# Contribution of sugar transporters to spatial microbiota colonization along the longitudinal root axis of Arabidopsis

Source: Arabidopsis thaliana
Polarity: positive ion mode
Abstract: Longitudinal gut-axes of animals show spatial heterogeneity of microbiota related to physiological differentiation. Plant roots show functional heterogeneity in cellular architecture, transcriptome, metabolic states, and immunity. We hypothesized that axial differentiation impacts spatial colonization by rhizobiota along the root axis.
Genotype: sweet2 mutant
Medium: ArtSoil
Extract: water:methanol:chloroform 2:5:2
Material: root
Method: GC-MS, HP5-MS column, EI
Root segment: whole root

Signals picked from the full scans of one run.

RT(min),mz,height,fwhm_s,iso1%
10.14,143.1,3.1e3,4,-
10.14,113.1,2.1e3,3,-
10.14,141.0,2.7e3,2,-
10.14,97.0,2.1e3,2,-
10.14,115.0,1.8e3,4,-
10.15,229.1,6.4e3,2,24
10.15,103.0,5.2e3,2,-
10.15,219.1,3.4e3,1,-
10.15,86.0,2.3e3,2,-
10.15,85.1,4.6e3,3,-
10.17,72.0,4.1e3,2,-
10.17,114.1,5.5e3,2,-
10.21,373.1,1.0e4,2,36
10.21,140.0,1.9e3,2,-
10.21,129.1,2.5e3,2,-
10.22,185.1,2.0e3,1,-
10.22,118.0,1.8e3,2,-
10.22,130.0,1.3e4,2,-
10.22,117.0,9.6e3,2,-
10.22,116.0,9.0e3,2,-
10.22,245.0,4.7e3,2,24
10.22,74.0,4.4e3,4,-
10.22,202.0,1.8e3,2,-
10.22,234.0,2.6e3,2,22
10.22,143.9,2.1e3,2,-
10.24,102.1,5.3e3,2,-
10.24,125.0,2.5e3,2,-
10.25,218.1,4.1e3,2,21
10.25,100.0,2.5e3,4,-
10.26,258.1,8.8e3,1,23
10.26,243.0,6.1e3,2,23
10.26,114.1,3.5e3,2,-
10.26,227.1,3.4e3,2,-
10.26,101.0,1.9e3,2,-
10.26,242.1,3.6e3,2,-
10.26,241.0,2.0e3,2,-
10.26,143.0,1.9e3,2,-
10.27,228.1,3.5e3,2,26
10.29,189.0,2.2e3,2,-
10.32,257.0,1.9e3,2,-
10.33,185.1,2.3e3,2,-
10.33,129.1,2.9e3,2,-
10.38,142.0,3.7e3,2,-
10.38,242.1,2.0e3,3,-
10.39,185.1,1.8e3,2,-
10.39,129.0,2.9e3,2,-
10.39,218.1,1.4e4,2,19
10.40,201.0,3.2e3,1,-
10.40,205.1,2.6e3,2,25
10.44,257.1,9.7e3,2,-
10.45,142.0,3.6e3,2,-
10.46,99.0,1.8e3,3,-
10.46,258.1,3.1e3,1,-
10.47,174.0,2.3e3,2,-
10.49,156.0,2.2e3,3,-
10.49,228.0,2.0e3,2,-
10.51,117.0,5.3e3,3,-
10.51,229.1,6.1e3,2,25
10.51,132.0,2.9e3,2,-
10.51,129.0,2.4e3,2,-
10.53,218.1,2.5e3,2,-
10.54,142.0,3.5e3,1,-
10.55,71.1,7.0e3,3,-
10.55,85.1,5.6e3,3,-
10.56,99.1,2.4e3,3,-
10.56,84.0,1.8e3,5,-
10.56,141.1,1.9e3,2,-
10.56,113.0,2.3e3,2,-
10.57,82.0,2.1e3,2,-
10.57,283.1,7.1e3,1,22
10.57,352.2,2.8e3,1,33
10.57,70.0,2.7e3,4,-
10.57,224.0,1.0e4,1,16
10.57,184.0,4.2e3,2,-
10.57,337.1,3.4e3,2,36
10.58,83.0,1.9e3,3,-
10.58,129.0,7.9e3,2,-
10.58,157.0,5.3e3,2,15
10.58,111.0,2.2e3,2,-
10.60,252.0,3.7e3,1,-
10.60,209.0,2.5e3,2,23
10.60,98.0,1.7e3,3,-
10.60,128.0,2.3e3,2,-
10.62,297.0,1.7e3,2,34
10.62,171.1,3.1e3,2,-
10.63,187.1,7.3e3,2,-
10.63,146.1,7.2e3,2,-
10.63,218.1,2.5e3,2,-
10.63,174.0,2.4e3,2,-
10.64,188.0,4.8e3,2,-
10.64,87.0,3.1e3,2,-
10.64,205.0,2.3e3,2,-
10.64,276.1,2.3e3,2,30
10.64,86.0,2.2e3,2,-
10.64,189.0,2.1e3,2,-
10.64,207.0,9.4e3,2,21
10.64,262.1,7.3e3,1,30
10.64,221.1,7.2e3,2,23
10.64,133.0,7.0e3,2,-
10.64,160.0,4.8e3,2,-
10.64,235.1,2.9e3,2,-
10.64,132.0,2.6e3,2,-
10.64,248.1,2.2e3,1,-
10.64,101.0,1.9e3,2,-
10.64,365.2,4.4e3,2,39
10.66,142.0,2.2e3,2,-
10.66,144.0,2.5e3,2,-
10.72,255.1,9.3e3,1,24
10.73,204.0,1.9e3,2,-
10.77,128.0,3.0e3,2,-
10.77,216.0,2.1e3,2,-
10.77,103.0,1.4e4,2,11
10.77,173.0,1.1e4,2,19
10.77,172.1,1.0e4,2,-
10.77,117.0,4.1e3,2,-
10.77,201.0,3.3e3,2,-
10.77,202.1,3.3e3,2,-
10.77,89.0,3.2e3,2,-
10.77,365.2,2.9e3,2,41
10.77,144.0,2.9e3,2,-
10.77,142.0,2.6e3,2,-
10.77,116.0,1.7e3,2,-
10.78,191.0,7.1e3,2,19
10.78,133.0,7.1e3,2,-
10.78,262.1,3.8e3,2,-
10.79,179.0,7.4e3,2,19
10.79,136.0,2.5e3,2,-
10.79,211.0,7.2e3,1,22
10.79,253.0,2.8e3,2,-
10.82,142.0,5.4e3,2,-
10.82,206.0,4.7e3,2,-
10.82,283.1,3.3e3,1,26
10.83,352.2,2.3e3,1,-
10.83,337.1,2.3e3,2,35
10.83,243.0,2.6e3,2,-
10.83,100.0,2.3e3,2,-
10.86,188.1,2.8e3,2,-
10.87,188.0,2.4e3,2,-
10.87,288.1,2.8e3,2,33
10.87,142.0,2.4e3,2,-
10.87,97.0,2.1e3,2,-
10.87,103.0,1.2e4,2,14
10.87,262.1,1.2e4,2,-
10.87,173.1,1.0e4,2,21
10.87,172.1,7.6e3,2,-
10.87,89.0,3.9e3,2,-
10.87,201.0,2.6e3,2,-
10.87,202.1,2.6e3,1,-
10.87,114.0,2.5e3,2,-
10.87,82.0,1.9e3,2,-
10.87,128.0,1.8e3,5,-
10.88,144.1,2.4e3,2,-
10.88,365.1,1.9e3,2,35
10.89,417.0,2.6e3,2,33
10.89,327.0,9.8e3,2,34
10.89,282.0,8.0e3,2,-
10.89,341.0,5.7e3,2,-
10.89,283.0,5.0e3,2,25
10.89,399.0,3.8e3,2,42
10.89,415.1,7.7e3,2,-
10.89,503.1,6.2e3,2,49
10.89,416.0,3.7e3,2,-
10.89,505.1,2.7e3,2,33
10.89,342.0,2.6e3,2,-
10.90,271.0,1.0e4,2,23
10.91,98.0,2.7e3,3,-
10.92,85.1,9.9e3,3,-
10.92,113.1,3.4e3,3,-
10.92,71.1,1.1e4,3,-
10.92,99.1,5.8e3,3,-
10.92,70.1,3.9e3,3,-
10.92,61.0,3.4e3,2,-
10.92,116.0,7.7e3,2,-
10.92,87.0,2.3e3,2,-
10.92,141.1,1.9e3,4,-
10.93,72.1,1.5e4,2,-
10.93,129.0,8.0e3,2,-
10.93,203.0,7.1e3,2,-
10.93,204.0,5.0e3,2,-
10.93,115.0,4.5e3,2,-
10.93,151.0,3.9e3,2,17
10.93,260.0,3.7e3,2,-
10.93,163.0,2.9e3,2,20
10.93,105.0,2.7e3,2,-
10.93,350.1,2.4e3,2,33
10.93,159.0,1.9e3,2,-
10.93,305.1,1.1e4,2,-
10.93,207.0,6.3e3,2,24
10.93,132.1,4.8e3,2,-
10.93,205.0,4.2e3,2,-
10.93,291.1,2.6e3,2,27
10.93,83.0,1.9e3,4,-
10.93,157.0,1.8e3,2,-
10.93,155.1,3.3e3,3,-
10.95,84.0,2.9e3,7,-
10.95,209.0,1.8e3,2,-
10.96,244.0,1.9e3,2,-
10.97,243.1,5.0e3,2,-
10.99,99.1,6.1e3,3,-
10.99,123.1,3.6e3,2,-
